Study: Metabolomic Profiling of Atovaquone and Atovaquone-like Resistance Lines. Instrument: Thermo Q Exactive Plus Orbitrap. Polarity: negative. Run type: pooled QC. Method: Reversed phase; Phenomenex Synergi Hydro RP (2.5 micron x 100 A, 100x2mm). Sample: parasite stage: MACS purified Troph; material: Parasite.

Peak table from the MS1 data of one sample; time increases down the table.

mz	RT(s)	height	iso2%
296.187	935	1.8e5	-
395.111	935	1.4e5	-
387.166	935	1.2e5	-
360.130	936	4.9e5	-
385.187	936	4.7e5	-
401.182	936	3.2e5	-
602.266	936	3.1e5	-
443.229	936	2.6e5	-
595.276	936	2.2e5	-
540.281	936	2.1e5	-
439.159	936	2.5e5	-
397.168	936	2.5e5	25
577.771	936	2.2e5	-
397.307	936	1.2e5	-
471.224	937	1.3e5	-
371.060	938	4.7e5	4
411.145	938	1.2e5	-
367.138	938	9.8e4	-
272.151	938	1.6e5	-
270.171	938	1.0e5	-
484.256	940	1.5e5	-
272.187	940	1.2e5	-
329.172	940	1.2e5	-
455.229	940	1.1e5	-
474.674	941	1.5e5	-
256.119	942	9.6e4	-
509.747	943	1.6e5	-
270.208	944	4.1e5	-
375.279	944	1.5e5	34
443.350	944	9.7e4	-
399.323	945	7.4e5	2
385.308	945	2.9e5	-
300.218	945	1.4e5	-
339.302	945	1.3e5	-
254.213	947	1.3e5	-
275.170	947	9.9e4	-
761.359	948	1.5e5	-
469.278	948	1.4e5	-
499.412	949	6.1e5	4
415.282	949	2.2e5	-
374.255	949	2.0e5	-
332.208	949	1.0e5	-
515.407	950	1.5e5	-
766.109	950	1.2e5	-
327.198	952	4.5e5	-
259.136	952	3.4e5	-
317.092	952	1.6e5	-
326.202	952	1.2e5	-
273.113	952	9.9e4	20
301.213	952	9.8e4	-
523.286	952	9.7e4	-
323.109	953	1.1e5	-
532.187	954	5.3e5	-
265.127	955	3.0e5	-
299.234	955	1.7e5	-
389.303	955	1.7e5	-
264.131	955	1.4e5	-
420.297	955	1.3e5	-
390.287	955	1.2e5	-
404.266	955	1.2e5	-
402.286	956	1.0e5	-
517.423	959	6.2e5	5
445.365	959	1.3e5	-
339.145	960	1.5e5	-
446.349	961	1.5e5	-
417.334	963	1.0e5	-
406.281	964	3.2e5	3
392.264	964	1.3e5	-
355.261	964	6.3e5	2
808.120	966	2.6e5	-
355.141	966	1.9e5	-
403.556	966	1.3e5	-
274.203	967	1.4e5	-
359.125	967	3.8e5	-
258.171	967	1.3e5	-
531.402	967	1.3e5	-
387.287	968	1.8e5	13
287.198	969	2.9e5	-
401.339	969	2.5e5	-
268.228	970	4.3e5	-
393.290	970	3.1e5	32
403.318	970	1.0e5	-
270.244	971	1.5e5	-
656.303	973	1.3e5	-
345.276	973	3.7e5	-
259.166	973	3.2e5	-
285.255	974	3.5e5	-
413.266	974	1.1e5	-
570.449	975	4.2e5	6
472.303	975	1.8e5	-
294.133	976	6.0e5	-
425.266	976	4.8e5	3
372.240	976	2.7e5	-
441.298	976	2.0e5	-
339.145	976	1.6e5	-
440.314	976	1.5e5	-
427.282	976	1.1e5	-
498.392	976	1.1e5	-
447.248	976	1.0e5	-
658.118	976	9.8e4	-
318.154	977	7.3e5	2
317.158	977	3.5e5	26
429.297	977	1.4e5	-
763.365	981	2.1e5	9
254.140	981	1.8e5	-
326.198	983	4.2e5	-
302.197	983	2.1e5	-
260.187	990	1.5e5	-
355.140	991	2.1e5	-
914.388	991	1.1e5	14
392.264	992	1.4e5	-
401.339	994	2.6e5	-
542.417	994	9.6e4	-
324.254	995	2.1e5	-
339.145	995	1.1e5	-
405.283	996	5.9e5	36
310.239	996	5.4e5	2
382.258	996	3.5e5	-
445.365	996	1.6e5	-
278.176	996	1.5e5	-
460.365	996	1.4e5	-
268.192	996	1.2e5	-
601.516	997	4.8e5	8
503.387	998	2.2e5	-
373.307	998	1.3e5	-
314.270	998	9.7e4	-
544.433	998	2.1e5	6
303.192	1000	2.3e5	-
284.187	1001	4.4e5	-
515.407	1001	1.4e5	-
268.228	1001	1.1e5	-
387.287	1002	1.8e5	-
274.166	1003	6.2e5	-
316.213	1003	4.0e5	-
388.271	1004	3.6e5	-
264.137	1004	3.0e5	32
443.349	1004	1.3e5	-
429.370	1004	4.8e5	4
499.412	1004	4.8e5	5
258.135	1004	4.3e5	-
252.197	1004	1.4e5	-
250.181	1004	1.3e5	-
457.329	1005	1.5e5	-
513.391	1008	1.2e5	-
332.262	1009	3.8e5	11
352.247	1009	2.5e5	-
376.269	1009	1.7e5	-
390.248	1009	1.5e5	-
299.007	1009	1.4e5	-
397.307	1010	1.5e5	-
483.417	1012	1.1e5	-
258.171	1013	1.9e5	-
271.239	1018	1.1e5	-
425.302	1019	1.9e5	-
420.287	1019	1.0e5	-
441.297	1019	5.1e5	3
376.136	1019	9.6e4	-
264.197	1020	4.8e5	-
372.239	1020	1.2e5	-
566.418	1020	1.1e5	-
429.278	1020	1.1e5	-
294.133	1021	7.5e5	-
371.255	1021	2.3e5	-
447.248	1021	1.9e5	-
317.158	1022	4.0e5	25
767.396	1022	1.0e5	-
435.052	1024	1.3e5	-
339.302	1024	4.4e5	-
375.279	1024	3.8e5	31
439.282	1024	1.4e5	-
402.297	1024	1.3e5	-
359.255	1025	4.6e5	-
260.150	1026	2.3e5	-
252.161	1026	1.8e5	-
301.213	1026	1.2e5	-
385.307	1026	3.0e5	-
427.354	1026	1.2e5	-
422.303	1027	5.6e5	4
296.187	1029	6.1e5	-
419.339	1029	2.3e5	-
369.276	1029	2.1e5	-
255.172	1029	1.4e5	-
343.260	1029	2.1e5	-
368.292	1029	1.7e5	-
563.454	1029	1.2e5	-
406.308	1029	1.0e5	-
299.270	1031	3.6e5	-
302.197	1031	2.2e5	-
260.187	1031	1.4e5	-
488.163	1032	1.3e5	41
261.134	1032	1.2e5	-
629.315	1032	9.9e4	37
357.030	1032	6.2e5	36
530.173	1032	4.6e5	33
279.018	1032	4.0e5	-
555.053	1032	2.0e5	-
302.234	1032	1.4e5	15
338.022	1032	1.3e5	37
573.042	1032	1.2e5	69
615.336	1032	1.1e5	39
289.213	1033	1.3e5	-
356.208	1034	1.8e5	-
379.297	1034	1.5e5	-
429.370	1034	1.2e5	-
332.262	1036	3.4e5	10
352.247	1036	1.8e5	-
428.313	1036	3.0e5	-
266.213	1036	1.4e5	-
338.270	1037	9.8e4	-
275.205	1037	1.7e5	-
332.176	1039	1.1e5	-
284.187	1039	4.2e5	-
502.179	1039	1.9e5	42
526.423	1039	1.3e5	-
524.160	1039	1.3e5	-
333.173	1040	3.1e5	-
390.151	1040	2.1e5	-
282.244	1040	1.6e5	-
336.180	1040	1.5e5	-
511.339	1040	1.2e5	-
408.237	1040	1.1e5	-
399.250	1040	1.1e5	-
504.345	1040	1.0e5	-
466.329	1040	1.8e5	-
330.177	1040	1.4e5	-
278.116	1040	1.1e5	-
522.391	1040	9.7e4	-
287.166	1041	1.5e5	-
495.308	1041	1.1e5	-
718.397	1041	7.2e5	9
288.162	1041	6.7e5	70
724.414	1041	6.1e5	-
386.255	1041	5.7e5	-
439.282	1041	3.7e5	-
324.122	1041	2.3e5	-
384.134	1041	2.0e5	-
262.121	1041	1.9e5	33
284.104	1041	1.7e5	-
523.339	1041	1.4e5	-
557.282	1041	1.4e5	-
456.344	1041	1.3e5	-
551.265	1041	1.3e5	-
311.123	1041	1.2e5	-
289.162	1041	1.2e5	-
402.250	1041	1.1e5	-
524.371	1041	1.0e5	-
624.533	1041	9.7e4	-
322.133	1042	4.2e5	-
525.355	1042	2.9e5	-
413.266	1042	2.4e5	-
292.154	1042	1.8e5	-
509.323	1042	1.3e5	-
452.314	1042	1.2e5	-
470.324	1042	1.1e5	-
372.240	1042	1.0e5	-
467.313	1043	1.5e5	-
483.307	1043	1.3e5	-
450.298	1043	1.0e5	-
527.407	1043	7.7e5	-
549.389	1043	3.1e5	-
480.308	1043	2.5e5	-
540.365	1043	1.3e5	-
442.282	1043	1.3e5	-
464.263	1043	1.1e5	-
471.344	1044	4.5e5	5
457.328	1044	2.9e5	-
440.322	1044	9.6e4	-
471.308	1045	5.1e5	5
522.355	1045	2.0e5	-
494.324	1045	1.4e5	-
439.318	1045	4.3e5	-
423.287	1046	5.1e5	-
437.303	1046	2.0e5	-
434.303	1046	1.5e5	-
272.187	1048	6.1e5	-
507.344	1049	4.3e5	5
339.302	1050	1.4e5	-
465.297	1050	1.4e5	-
442.206	1050	1.2e5	-
353.281	1051	7.4e5	2
275.075	1051	1.4e5	-
499.303	1052	3.5e5	4
441.298	1052	1.2e5	-
281.224	1052	1.0e5	-
272.151	1053	3.0e5	-
481.329	1053	1.4e5	-
497.324	1053	1.0e5	-
468.345	1053	2.8e5	-
298.166	1053	1.9e5	-
301.214	1055	4.5e5	-
385.308	1056	1.8e5	-
287.198	1056	1.0e5	-
351.266	1056	9.9e4	-
359.256	1056	3.4e5	5
398.032	1056	2.2e5	-
481.293	1056	1.4e5	-
509.360	1057	6.8e5	5
328.213	1057	1.5e5	-
270.135	1058	6.5e5	-
318.184	1058	2.5e5	-
442.318	1058	1.5e5	-
510.391	1060	1.9e5	-
292.177	1060	1.8e5	-
292.192	1060	1.7e5	-
282.244	1060	1.6e5	14
319.216	1060	1.1e5	-
284.187	1061	2.5e5	-
583.470	1061	2.5e5	-
329.245	1061	1.5e5	-
283.239	1061	1.4e5	-
405.283	1063	5.4e5	38
382.258	1063	2.5e5	-
584.501	1063	1.8e5	-
460.365	1063	1.4e5	-
362.272	1063	1.4e5	95
321.153	1063	1.1e5	-
459.381	1063	1.0e5	-
542.454	1063	1.3e5	-
601.516	1063	1.1e5	-
530.454	1063	9.7e4	-
266.176	1064	7.5e5	-
289.213	1065	6.7e5	-
567.475	1065	1.5e5	-
527.407	1065	2.7e5	-
568.506	1065	1.8e5	-
524.407	1065	1.8e5	-
626.585	1065	1.8e5	-
326.234	1065	1.6e5	-
541.349	1065	1.5e5	-
543.402	1065	1.4e5	-
585.521	1065	1.4e5	-
543.438	1066	5.0e5	-
514.459	1066	2.9e5	-
485.287	1066	2.2e5	-
351.033	1066	1.8e5	-
350.268	1066	1.0e5	-
389.288	1067	4.8e5	38
511.412	1067	3.9e5	-
591.508	1067	3.6e5	-
380.248	1067	3.2e5	-
347.168	1067	2.1e5	-
357.240	1067	1.4e5	-
324.143	1067	1.4e5	-
302.261	1067	1.2e5	-
376.307	1067	1.2e5	-
444.370	1067	1.1e5	-
549.388	1067	1.0e5	-
352.247	1067	1.0e5	-
344.281	1067	1.0e5	-
541.386	1067	9.8e4	-
526.459	1067	9.7e4	-
485.324	1067	7.5e5	3
443.386	1067	6.1e5	4
527.443	1067	5.8e5	5
466.292	1067	4.1e5	-
348.164	1067	4.0e5	-
485.360	1067	3.5e5	-
348.201	1067	3.0e5	-
499.448	1067	1.4e5	-
338.271	1067	1.3e5	-
324.179	1067	1.2e5	-
314.270	1067	1.0e5	-
508.412	1068	2.3e5	-
402.286	1068	1.6e5	-
492.417	1068	1.5e5	-
347.204	1068	1.3e5	-
653.559	1068	1.2e5	-
466.329	1068	2.4e5	-
317.208	1068	2.1e5	-
257.187	1068	1.2e5	-
529.422	1069	2.3e5	-
497.433	1069	3.2e5	-
471.344	1070	3.7e5	-
295.203	1070	1.5e5	-
272.187	1071	6.0e5	-
274.166	1071	4.2e5	-
282.172	1071	3.8e5	-
565.459	1071	3.6e5	-
388.271	1071	2.4e5	-
275.187	1071	1.8e5	-
355.260	1071	1.2e5	-
316.213	1071	5.4e5	-
297.182	1071	2.3e5	-
326.198	1071	2.1e5	-
264.137	1071	1.8e5	-
300.218	1071	1.1e5	-
454.329	1071	1.0e5	-
279.208	1072	1.8e5	-
452.314	1072	1.4e5	-
316.169	1072	1.2e5	-
330.229	1072	1.0e5	-
533.394	1074	1.7e5	-
439.318	1074	3.6e5	-
595.444	1074	1.2e5	-
294.132	1074	1.1e5	-
390.151	1074	1.1e5	-
469.292	1075	5.0e5	5
385.271	1075	2.7e5	-
284.151	1075	2.0e5	-
330.177	1075	1.2e5	-
